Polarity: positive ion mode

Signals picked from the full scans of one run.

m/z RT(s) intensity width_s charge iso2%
384.900 42 1.4e2 4 - -
201.970 42 1.2e2 3 - -
441.849 42 9.5e1 3 - -
110.002 43 8.1e2 3 - -
223.980 43 4.9e2 5 - -
213.909 43 4.7e2 4 1 17
182.958 43 4.2e2 4 - -
112.009 43 3.4e2 3 - -
200.966 43 3.3e2 3 - -
671.781 43 3.0e2 4 - -
640.831 43 2.6e2 4 - -
670.783 43 2.5e2 4 - -
638.833 43 2.4e2 3 - -
641.822 43 2.2e2 3 - -
639.832 43 2.1e2 3 - -
642.820 43 1.9e2 4 - -
114.992 43 1.6e2 4 - -
700.728 43 1.6e2 4 - -
268.936 43 1.5e2 4 - -
128.022 43 1.5e2 5 - -
299.886 43 1.5e2 4 - -
383.909 43 1.3e2 4 - -
701.732 43 1.2e2 3 - -
643.809 43 1.0e2 3 - -
669.781 43 2.8e2 3 - -
413.856 43 2.4e2 4 - -
672.773 43 2.1e2 3 1 39
225.982 43 1.9e2 4 1 -
224.984 43 1.8e2 4 - -
382.907 43 1.8e2 4 - -
184.958 43 1.6e2 4 - -
231.920 43 1.6e2 4 - -
444.806 43 1.4e2 4 1 -
183.959 43 1.4e2 4 - -
415.853 43 1.2e2 4 - -
255.933 43 1.2e2 4 - -
702.723 43 1.2e2 4 1 -
140.960 44 4.2e2 5 - -
254.932 44 4.0e2 4 - -
112.971 44 1.6e2 4 - -
151.036 44 1.5e2 4 - -
111.012 44 3.2e2 5 - -
320.850 46 5.5e2 3 - -
526.718 47 3.2e2 3 - -
274.863 47 2.9e2 3 - -
632.601 47 3.8e2 2 - -
548.652 47 2.3e2 2 - -
800.499 47 2.1e2 2 - -
886.443 47 1.3e2 3 - -
290.832 48 2.8e3 3 - -
122.925 48 1.1e3 4 - -
292.833 48 1.1e3 3 - -
542.691 48 8.6e2 4 - -
458.739 48 7.5e2 3 - -
208.879 48 5.7e2 3 - -
544.692 48 5.3e2 3 - -
460.739 48 4.0e2 2 - -
124.926 48 2.2e2 3 - -
374.787 48 1.7e2 3 - -
626.641 48 1.5e2 4 - -
291.839 48 1.4e2 3 - -
710.595 48 1.4e2 3 - -
294.832 48 1.3e2 3 - -
112.899 49 5.4e2 2 - -
222.983 49 3.7e2 2 - -
104.106 50 6.0e2 3 - -
185.029 50 6.0e2 3 - -
171.015 50 3.1e2 2 - -
175.117 50 1.7e2 2 - -
332.799 50 9.3e1 2 - -
174.892 51 1.4e2 4 - -
258.102 51 8.7e1 2 - -
148.056 51 6.0e2 3 1 -
130.047 51 5.2e2 4 - -
102.059 51 1.7e2 3 - -
147.075 52 3.8e2 4 - -
219.020 52 2.2e2 4 - -
215.012 52 1.8e2 3 - -
455.084 53 9.1e2 3 - -
138.055 53 3.3e2 3 - -
104.110 53 2.7e2 3 - -
148.060 55 4.3e2 4 - -
490.145 55 4.4e2 3 - -
384.057 55 1.8e2 3 - -
161.092 55 1.3e2 3 - -
514.090 55 9.3e1 3 - -
543.090 56 1.0e3 3 1 -
348.048 56 9.7e2 2 1 -
276.105 56 6.8e2 3 - -
325.094 56 4.5e2 2 - -
116.072 56 3.0e2 3 - -
127.040 56 2.3e2 3 - -
145.050 56 1.4e2 2 - -
123.058 56 1.4e2 2 - -
325.020 56 1.2e2 2 - -
707.157 56 1.2e2 3 1 -
265.005 56 1.0e2 7 - -
523.151 56 1.0e2 2 - -
361.118 56 9.9e1 2 - -
867.182 56 9.8e1 2 - -
382.054 56 1.2e3 5 - -
365.084 56 5.0e2 5 - -
335.048 56 3.2e2 3 1 -
1065.209 56 2.0e2 2 1 -
484.086 56 1.7e2 3 - -
503.171 56 1.7e2 3 - -
476.129 56 1.5e2 4 1 -
489.161 56 1.5e2 4 - -
332.119 56 1.2e2 3 - -
134.047 56 9.7e1 6 - -
475.148 56 9.4e1 4 - -
133.061 56 9.4e1 7 - -
525.120 56 8.7e1 3 - -
725.144 56 8.6e1 3 - -
381.038 57 3.4e3 4 - -
383.055 57 9.6e2 5 - -
263.004 57 7.0e2 10 - -
723.136 57 4.9e2 4 - -
643.126 57 9.8e1 4 - -
738.086 57 9.5e1 3 - -
613.110 57 9.0e1 3 - -
277.019 57 2.9e2 4 - -
460.170 57 2.8e2 4 - -
797.063 57 1.2e2 3 - -
516.966 58 1.5e2 7 - -
118.088 58 3.2e2 4 - -
242.979 59 6.2e2 4 1 13
623.013 59 1.7e2 4 1 -
280.937 60 1.3e2 4 - -
276.107 74 1.4e2 5 - -
118.088 79 2.9e2 3 - -
348.046 80 1.0e3 3 - -
349.054 80 2.0e2 3 1 -
277.017 80 1.7e2 4 - -
484.081 80 1.4e2 3 - -
185.003 80 1.4e2 5 - -
150.058 86 1.6e2 7 - -
133.034 86 1.1e2 6 - -
462.948 89 9.9e1 2 1 30
242.981 89 3.1e2 4 - -
449.944 89 1.1e2 4 - -
113.027 89 1.0e2 4 1 -
393.959 90 3.0e2 4 - -
437.946 90 2.4e2 5 - -
438.952 90 2.1e2 3 1 39
337.072 91 2.7e2 4 2 -
129.020 91 2.4e2 5 - -
139.003 91 2.4e2 4 1 -
123.046 105 3.0e2 13 1 2
643.120 108 2.0e2 4 - -
330.046 108 1.6e2 3 - -
322.070 109 2.9e2 4 2 -
332.116 110 2.8e2 4 1 -
113.037 111 9.0e1 4 - -
229.149 111 8.8e1 8 - -
182.075 112 6.4e2 5 - -
101.027 112 1.5e2 5 - -
183.081 112 1.0e2 5 - -
165.051 113 4.6e2 5 - -
613.112 113 3.4e2 3 1 16
307.064 113 3.2e2 4 2 -
136.076 113 2.6e2 5 - -
147.045 113 1.2e2 5 - -
308.068 113 9.2e1 3 - -
346.038 113 1.8e2 4 1 -
132.100 117 4.7e2 4 - -
348.051 117 4.0e2 4 - -
269.097 119 5.1e2 3 - -
136.062 119 4.0e2 3 1 -
284.088 122 1.4e2 4 - -
133.106 122 9.5e1 4 - -
152.056 123 2.3e2 3 - -
334.140 127 8.6e1 3 - -
229.146 129 1.3e2 5 - -
261.135 131 1.0e2 3 - -
247.120 147 1.3e2 2 - -
167.089 153 2.6e2 3 - -
121.086 153 1.8e2 3 - -
131.053 153 1.1e2 4 - -
368.077 157 9.9e1 4 - -
384.093 158 2.3e2 3 - -
203.135 159 8.7e1 4 - -
281.138 160 1.4e2 3 - -
220.109 162 4.5e2 2 - -
219.127 164 2.3e2 3 - -
233.141 171 1.3e2 4 - -
474.141 175 6.2e2 3 1 -
319.121 176 8.4e1 3 1 -
501.087 183 2.6e2 3 - -
231.162 185 8.8e1 3 - -
235.135 186 3.3e2 3 - -
229.149 187 9.9e1 8 - -
448.163 188 7.6e2 3 1 4
188.060 192 8.4e2 2 - -
205.090 192 4.4e2 3 - -
189.067 192 1.9e2 2 - -
307.153 193 1.7e2 4 1 -
561.198 196 3.0e2 4 1 -
265.145 200 9.7e1 3 - -
231.163 201 2.7e2 3 - -
